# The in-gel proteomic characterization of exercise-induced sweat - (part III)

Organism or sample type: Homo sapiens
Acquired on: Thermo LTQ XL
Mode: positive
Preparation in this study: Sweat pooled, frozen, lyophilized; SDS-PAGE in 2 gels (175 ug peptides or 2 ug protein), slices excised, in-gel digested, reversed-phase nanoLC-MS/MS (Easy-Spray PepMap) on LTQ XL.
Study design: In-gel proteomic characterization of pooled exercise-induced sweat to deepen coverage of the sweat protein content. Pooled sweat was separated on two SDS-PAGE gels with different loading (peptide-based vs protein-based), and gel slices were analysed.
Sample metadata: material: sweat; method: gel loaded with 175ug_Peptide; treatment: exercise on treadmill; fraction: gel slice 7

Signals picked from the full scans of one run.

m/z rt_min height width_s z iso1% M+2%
461.849 8.19 8.5e2 77 - - -
861.779 8.19 8.5e2 62 - - -
358.877 8.19 8.1e2 73 - - -
866.759 8.19 8.0e2 64 - - -
691.834 8.19 7.4e2 77 - - -
1004.705 8.19 7.0e2 53 - - -
469.889 8.19 6.7e2 53 - - -
607.780 8.19 6.7e2 81 - - -
610.821 8.19 6.5e2 44 - - -
713.794 8.19 6.5e2 53 - - -
643.795 8.19 6.2e2 55 - - -
385.914 8.19 6.2e2 53 - - -
870.790 8.19 6.1e2 53 - - -
712.802 8.19 4.8e2 55 - - -
460.952 8.19 4.6e2 53 - - -
440.869 8.33 1.2e4 77 1 4 -
553.855 8.33 8.9e3 77 - - -
439.867 8.33 8.2e3 73 - - -
576.844 8.33 8.0e3 77 - - -
588.838 8.33 3.4e3 73 - - -
566.889 8.33 2.9e3 77 - - -
454.901 8.33 2.5e3 77 - - -
581.891 8.33 2.3e3 73 - - -
470.874 8.33 2.3e3 81 - - -
859.781 8.33 2.2e3 73 - - -
587.855 8.33 2.1e3 77 - - -
801.783 8.33 2.0e3 81 - - -
842.778 8.33 1.9e3 69 - - -
605.841 8.33 1.7e3 82 - - -
441.924 8.33 1.5e3 60 - - -
446.868 8.33 1.5e3 81 - - -
575.848 8.33 1.4e3 69 - - -
897.735 8.33 1.4e3 73 - - -
611.856 8.33 1.2e3 77 - - -
781.761 8.33 1.0e3 81 - - -
968.798 8.33 1.0e3 77 - - -
730.784 8.33 1.0e3 68 - - -
772.769 8.33 9.1e2 64 - - -
468.850 8.33 8.9e2 73 - - -
612.841 8.33 8.3e2 69 - - -
